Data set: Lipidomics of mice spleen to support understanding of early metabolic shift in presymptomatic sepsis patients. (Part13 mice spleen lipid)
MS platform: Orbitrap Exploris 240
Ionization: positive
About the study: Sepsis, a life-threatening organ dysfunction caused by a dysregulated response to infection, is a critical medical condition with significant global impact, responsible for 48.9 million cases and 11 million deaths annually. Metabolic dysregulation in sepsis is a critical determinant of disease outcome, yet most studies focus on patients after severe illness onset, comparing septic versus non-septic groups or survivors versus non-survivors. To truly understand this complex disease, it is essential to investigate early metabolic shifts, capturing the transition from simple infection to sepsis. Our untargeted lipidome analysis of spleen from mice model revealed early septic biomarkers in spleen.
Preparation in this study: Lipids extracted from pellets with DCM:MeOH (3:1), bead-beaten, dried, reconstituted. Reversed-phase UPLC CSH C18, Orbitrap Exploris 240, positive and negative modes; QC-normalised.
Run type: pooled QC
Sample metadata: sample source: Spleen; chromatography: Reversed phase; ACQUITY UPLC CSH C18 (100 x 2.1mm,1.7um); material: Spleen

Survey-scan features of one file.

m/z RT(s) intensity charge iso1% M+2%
243.183 33 2.9e7 2 29 -
485.358 33 1.7e7 1 30 5
384.772 33 1.7e7 2 47 -
202.180 34 3.7e7 1 12 -
316.212 35 7.1e7 1 17 -
599.390 35 2.4e7 1 35 -
300.199 35 1.1e7 2 37 -
300.217 35 1.0e7 1 17 -
221.111 36 2.0e8 1 13 5
238.099 37 8.3e8 1 14 31
207.057 37 3.9e7 1 15 32
220.089 37 2.7e7 1 16 30
441.788 37 1.2e7 2 40 -
202.078 37 1.2e7 - - -
430.243 38 3.1e7 1 26 4
713.422 40 8.6e6 1 41 9
205.079 43 1.4e8 1 12 5
471.073 43 1.4e7 1 25 55
449.349 44 2.8e7 1 28 4
393.286 44 1.2e7 1 21 -
376.259 44 1.0e7 1 22 -
474.285 44 4.5e7 1 29 6
453.167 44 2.4e7 1 30 5
437.194 44 1.5e7 1 22 -
652.304 44 8.2e6 1 35 32
415.211 45 7.3e8 1 26 4
488.301 45 3.9e8 1 32 6
432.238 45 2.1e8 1 26 4
460.269 45 1.5e8 1 28 5
846.442 45 3.0e7 1 50 14
281.138 45 2.0e7 1 16 -
202.078 45 2.0e7 1 15 -
458.254 45 1.7e7 1 26 -
397.201 45 1.1e7 1 28 -
295.118 45 1.1e7 1 16 -
299.121 45 8.2e6 1 19 -
250.119 46 2.4e7 1 12 -
355.070 50 1.0e7 1 29 19
245.111 52 9.0e6 1 14 4
223.064 53 1.8e7 - - -
568.340 60 1.0e7 1 33 6
544.340 63 5.1e7 1 32 7
297.082 65 2.4e8 1 21 13
223.064 65 1.6e8 - - -
389.112 65 1.3e8 1 34 18
299.062 65 9.9e7 1 21 13
371.101 65 7.0e7 1 32 20
520.340 65 3.3e7 1 30 5
281.051 65 2.8e7 - - -
225.043 65 2.7e7 - - -
224.062 65 2.1e7 1 10 8
225.060 65 1.8e7 - - -
355.070 65 1.5e7 1 34 17
202.078 65 9.7e6 1 13 -
427.068 65 8.4e6 1 40 26
227.022 65 8.2e6 - - -
434.170 65 1.4e7 1 39 19
411.094 65 1.4e7 1 31 21
614.448 65 8.2e6 1 29 -
356.389 74 1.0e7 1 25 3
400.342 80 1.9e7 1 25 4
522.355 81 1.1e7 1 31 6
496.340 81 4.8e7 1 27 5
449.079 83 1.0e7 1 37 21
529.399 85 1.4e7 1 34 -
522.204 85 1.0e7 - - -
463.131 86 8.2e8 1 40 26
371.101 86 4.4e8 1 32 18
297.082 86 3.8e8 - - -
223.064 86 3.4e8 - - -
445.120 86 3.1e8 1 40 24
480.157 86 1.8e8 1 41 25
299.062 86 1.7e8 - - -
298.082 86 7.9e7 - - -
355.070 86 6.8e7 1 25 21
299.078 86 5.3e7 1 14 5
225.043 86 5.0e7 - - -
281.051 86 5.0e7 - - -
224.062 86 4.3e7 1 12 5
300.062 86 4.2e7 - - -
225.061 86 3.4e7 - - -
467.125 86 2.0e7 1 23 -
301.058 86 2.0e7 1 14 -
429.089 86 2.0e7 1 36 26
248.059 86 1.4e7 - - -
227.022 86 1.3e7 - - -
203.086 86 9.5e6 - - -
207.033 86 8.8e6 - - -
508.188 86 7.0e7 1 47 27
202.078 86 3.9e7 1 9 -
485.113 86 2.3e7 1 46 27
282.051 86 8.5e6 - - -
604.363 87 1.2e7 1 33 -
501.086 88 1.6e7 1 44 43
523.097 92 1.7e7 1 46 31
540.124 92 1.3e7 1 50 30
355.070 94 1.8e7 1 29 17
654.332 95 8.3e6 1 37 8
358.368 111 7.7e6 1 25 3
523.097 113 2.0e7 1 49 34
524.371 116 2.2e7 1 30 6
559.131 120 2.2e7 1 45 -
575.105 120 2.0e7 1 45 -
445.120 120 3.2e7 1 33 21
227.022 120 9.5e6 - - -
554.176 121 1.8e9 1 51 35
371.101 121 1.6e9 1 31 18
537.149 121 4.2e8 1 48 32
519.139 121 1.5e8 1 49 35
355.070 121 1.4e8 1 28 17
223.064 121 9.2e7 - - -
582.207 121 8.0e7 1 51 34
202.078 121 5.7e7 1 12 -
225.043 121 2.5e7 - - -
297.082 121 2.4e7 1 23 11
299.062 121 2.3e7 1 24 21
375.094 121 1.9e7 1 22 -
281.052 121 1.3e7 1 17 -
285.010 121 9.1e6 - - -
203.086 122 1.2e7 - - -
224.063 122 1.2e7 - - -
225.060 122 9.5e6 - - -
315.093 122 1.9e7 - - -
596.223 122 1.8e7 1 62 42
284.331 124 9.8e6 - - -
614.143 127 8.0e6 - - -
686.574 131 1.5e7 1 41 11
691.530 131 1.3e7 1 41 11
353.266 131 1.1e7 1 21 3
745.514 131 8.8e6 1 43 11
447.099 132 7.9e6 1 35 26
371.101 135 2.4e8 1 33 18
355.070 135 3.6e7 1 29 18
448.185 135 9.5e6 1 35 20
440.410 135 9.7e7 1 30 5
690.141 136 9.8e6 1 65 51
540.124 137 1.7e7 1 47 32
523.097 137 1.3e7 1 44 32
519.139 142 1.3e7 1 48 31
690.141 145 1.2e7 1 61 48
429.089 146 3.7e7 1 39 24
447.099 146 1.7e7 1 42 26
582.207 147 2.0e7 1 51 33
447.099 157 9.0e6 1 39 23
225.060 175 2.8e7 - - -
633.151 175 1.9e7 1 53 40
285.010 175 1.3e7 - - -
241.074 175 1.2e7 - - -
630.261 175 1.1e7 - - -
628.195 176 3.8e9 1 57 43
371.101 176 4.2e8 1 31 17
223.064 176 2.9e8 - - -
611.168 176 1.8e8 1 54 38
445.120 176 1.3e8 1 34 25
593.158 176 1.0e8 1 52 43
202.078 176 8.2e7 1 11 -
355.070 176 7.4e7 1 33 18
224.062 176 3.8e7 1 8 -
225.043 176 1.9e7 - - -
670.242 176 1.8e7 1 63 -
203.086 176 1.5e7 - - -
297.082 176 1.2e7 - - -
651.123 176 8.2e6 1 48 -
359.028 176 7.9e6 - - -
389.112 177 3.0e7 1 28 23
659.225 177 1.6e7 1 35 -
429.089 177 1.1e7 1 46 19
656.226 177 8.4e7 - - -
299.062 177 1.4e7 1 31 -
649.124 179 1.8e7 1 52 -
672.241 179 9.1e6 - - -
657.227 179 5.3e7 - - -
658.225 179 3.7e7 - - -
614.142 183 1.9e7 1 53 40
381.298 190 3.4e7 1 22 3
742.637 190 1.6e7 1 45 12
747.592 190 1.1e7 1 42 13
801.576 190 9.3e6 1 48 14
690.139 191 1.1e7 1 63 47
614.143 192 8.4e7 1 54 39
593.158 193 1.4e7 - - -
594.158 193 8.5e6 1 61 26
445.120 194 4.6e8 1 41 25
522.204 194 3.9e8 1 47 27
429.089 194 2.6e7 1 39 25
550.235 194 2.3e7 1 49 29
505.178 194 1.2e7 1 42 29
449.115 194 1.0e7 1 22 -
202.078 194 9.0e6 - - -
630.173 196 2.0e7 1 65 49
554.176 196 7.0e7 1 48 33
447.099 196 1.3e7 1 38 25
468.441 197 5.7e7 1 30 6
519.139 197 4.4e7 1 46 29
503.108 197 1.7e7 1 46 28
524.130 198 1.0e7 1 52 37
778.212 198 9.2e6 - - -
507.103 198 8.7e6 1 41 30
521.118 198 1.8e7 1 44 31
611.168 198 1.8e7 1 58 40
656.226 198 1.3e7 1 54 41
568.192 198 1.1e7 1 48 33
371.316 200 2.5e7 1 25 4
393.298 200 9.7e6 1 24 3
593.158 202 1.1e7 1 58 41
371.101 207 9.2e7 1 30 18
478.178 207 7.9e7 1 44 26
297.082 207 1.5e7 - - -
355.070 207 1.1e7 1 30 16
299.062 207 8.4e6 1 19 13
593.158 207 2.2e7 1 54 -
431.068 207 1.8e7 1 35 24
656.226 207 1.4e7 1 61 -
611.168 207 7.6e6 - - -
630.172 208 8.4e7 1 60 44
538.145 208 3.2e7 1 47 32
521.118 208 1.6e7 1 49 27
595.135 209 2.0e7 1 57 41
658.203 209 1.4e7 1 55 42
635.128 209 1.2e7 1 53 40
538.144 215 4.8e8 1 50 35
521.118 215 3.9e8 1 47 32
566.176 215 2.8e7 1 50 33
299.062 215 1.7e7 - - -
223.064 215 1.0e7 - - -
580.192 215 8.7e6 1 54 35
478.178 218 8.9e6 1 43 26
355.070 218 8.0e6 1 28 17
459.302 222 7.8e6 1 29 -
532.391 223 2.9e7 1 33 7
540.426 223 1.3e7 1 43 -
730.245 224 6.8e7 - - -
758.276 224 2.4e7 - - -
203.086 224 1.8e7 - - -
445.120 225 9.9e7 1 39 26
669.175 225 4.6e7 1 45 18
707.169 225 2.4e7 1 71 60
359.028 225 1.9e7 1 21 -
744.263 225 1.7e7 - - -
448.118 225 1.4e7 - - -
225.043 225 1.3e7 - - -
651.146 225 7.9e6 - - -
224.063 225 7.7e6 - - -
702.214 226 5.0e9 1 67 52
667.177 226 8.8e7 - - -
371.101 226 7.8e7 1 33 16
202.078 226 7.0e7 1 11 -
668.177 226 6.3e7 - - -
685.187 226 5.3e7 1 71 53
223.064 226 4.5e7 - - -
731.246 226 4.3e7 1 68 34
355.070 226 3.9e7 1 32 19
315.093 226 3.0e7 1 22 15
429.089 226 2.9e7 1 39 27
703.150 226 2.3e7 - - -
297.082 226 2.2e7 1 28 21
723.142 226 2.0e7 1 62 53
299.062 226 1.9e7 1 22 -
704.147 226 1.8e7 - - -
285.010 226 1.2e7 - - -
519.139 226 1.1e7 1 29 -
703.110 226 9.7e6 1 68 -
227.022 226 8.1e6 - - -
759.277 226 1.8e7 1 72 35
463.131 226 1.4e7 1 46 29
745.264 227 1.4e7 - - -
746.260 227 1.1e7 - - -
593.158 228 3.8e7 1 58 44
628.195 228 2.8e7 1 63 42
688.162 238 7.0e7 1 64 48
822.147 243 1.2e7 1 74 66
669.155 243 1.6e7 1 59 47
732.222 243 1.3e7 1 65 51
706.193 243 9.1e6 1 50 24
852.230 246 9.2e6 1 83 73
667.177 248 6.9e7 1 64 47
595.137 248 1.8e7 1 60 38
730.245 248 1.7e7 1 70 45
706.211 248 1.0e7 1 35 11
505.087 248 8.2e6 1 42 32
596.223 250 1.1e9 1 55 38
519.139 250 1.6e8 1 49 33
371.101 250 1.2e7 1 37 19
503.107 250 1.1e7 1 49 28
202.078 250 9.7e6 1 11 -
299.062 250 7.6e6 1 19 17
624.255 250 2.8e7 1 57 38
822.147 252 9.3e6 1 70 68
642.211 253 1.6e7 1 58 41
730.245 256 1.1e7 1 63 49
667.177 256 8.8e6 - - -
685.187 256 8.6e6 1 69 48
762.180 262 2.2e8 1 70 56
822.147 263 1.2e7 1 79 64
790.212 264 1.1e7 1 76 61
667.177 266 1.6e7 1 63 48
780.191 266 1.4e7 1 70 59
552.197 269 1.8e8 1 52 34
371.101 269 3.5e7 1 30 18
445.120 269 1.4e7 1 39 24
801.552 271 8.1e6 1 59 17
612.163 275 8.4e8 1 58 44
595.137 275 4.4e7 1 56 42
640.195 275 2.4e7 1 54 40
552.197 283 5.4e7 1 49 33
832.295 284 4.2e7 - - -
835.293 284 1.3e7 - - -
819.284 285 1.5e7 - - -
223.064 285 1.1e7 - - -
371.101 286 3.5e7 1 32 20
355.070 286 3.0e7 1 33 23
781.187 286 2.0e7 - - -
779.136 286 1.0e7 1 37 -
285.010 286 7.7e6 - - -
776.233 286 4.8e9 1 73 61
741.195 286 7.0e7 1 71 66
445.120 286 2.5e7 1 40 22
797.161 286 2.4e7 1 61 59
782.186 286 1.7e7 - - -
783.185 286 1.4e7 1 49 29
359.028 286 1.2e7 1 30 20
389.112 286 1.0e7 1 42 31
225.043 286 8.5e6 - - -
803.245 286 8.0e6 - - -
202.078 287 5.2e7 1 12 -
299.062 287 2.5e7 1 21 16
203.086 287 1.5e7 - - -
429.089 287 1.0e7 - - -
818.282 288 2.3e7 - - -
503.107 288 9.1e6 - - -
820.282 288 1.3e7 - - -
804.264 289 8.8e7 - - -
805.265 289 7.5e7 - - -
806.263 289 6.5e7 1 51 19
833.295 290 3.3e7 1 83 -
726.530 290 1.4e7 - - -
670.468 290 1.4e7 1 57 -
552.197 292 3.4e7 1 47 30
745.154 296 1.2e7 1 67 62
790.211 296 8.4e6 1 73 67
762.180 297 3.0e8 1 69 58
702.214 298 1.3e7 - - -
836.199 299 2.0e7 1 73 67
519.139 301 1.4e7 1 51 33
568.457 302 1.1e7 1 37 8
686.182 317 3.0e7 1 64 49
669.155 317 1.1e7 1 60 46
783.110 318 1.1e7 1 68 60
762.180 319 3.0e8 1 70 59
767.135 319 9.3e6 1 65 64
790.211 320 3.0e7 1 74 59
804.226 320 1.2e7 1 69 58
818.242 320 7.6e6 1 76 61
612.200 322 8.7e6 1 55 37
854.569 324 8.2e6 1 49 15
670.242 326 1.3e9 1 62 46
593.158 326 4.3e7 1 61 38
912.197 326 2.2e7 1 87 74
355.070 326 1.2e7 1 26 21
371.101 326 7.9e6 1 26 20
202.078 327 1.0e7 1 11 -
698.274 327 3.5e7 1 63 42
716.229 329 1.2e7 1 65 48
762.180 334 6.5e7 1 70 57
790.212 335 1.7e7 1 71 57
818.242 335 8.8e6 1 77 63
912.197 341 3.2e7 1 84 77
940.228 342 1.2e7 1 88 74
612.200 342 1.1e7 1 56 41
968.260 342 9.2e6 1 86 80
686.182 346 5.3e8 1 66 51
742.245 346 4.3e7 1 68 51
780.553 347 9.8e6 1 50 16
714.214 347 7.9e6 1 61 51
836.199 348 3.2e7 1 75 67
830.569 348 1.1e7 - - -
912.197 351 5.8e7 1 84 75
968.260 351 2.0e7 1 88 80
940.228 352 1.2e7 1 93 76
626.215 354 3.6e8 1 59 43
371.101 354 1.9e7 1 30 16
654.247 354 1.3e7 1 59 44
762.180 359 7.2e7 1 71 55
593.158 361 3.0e7 1 56 39
756.554 361 1.6e7 1 47 13
670.242 361 8.5e6 1 60 -
790.212 361 8.4e6 1 80 61
702.214 366 3.3e7 1 66 53
685.187 366 1.8e7 - - -
686.186 366 1.5e7 1 65 39
595.136 366 1.1e7 1 57 41
806.570 367 4.1e7 1 47 14
878.283 369 9.1e7 1 77 70
891.276 369 8.6e6 - - -
202.078 370 5.0e7 1 14 -
355.070 370 2.8e7 1 33 18
299.062 370 1.7e7 1 21 -
371.101 370 1.6e7 1 25 18
851.335 370 1.4e7 - - -
203.086 370 1.1e7 - - -
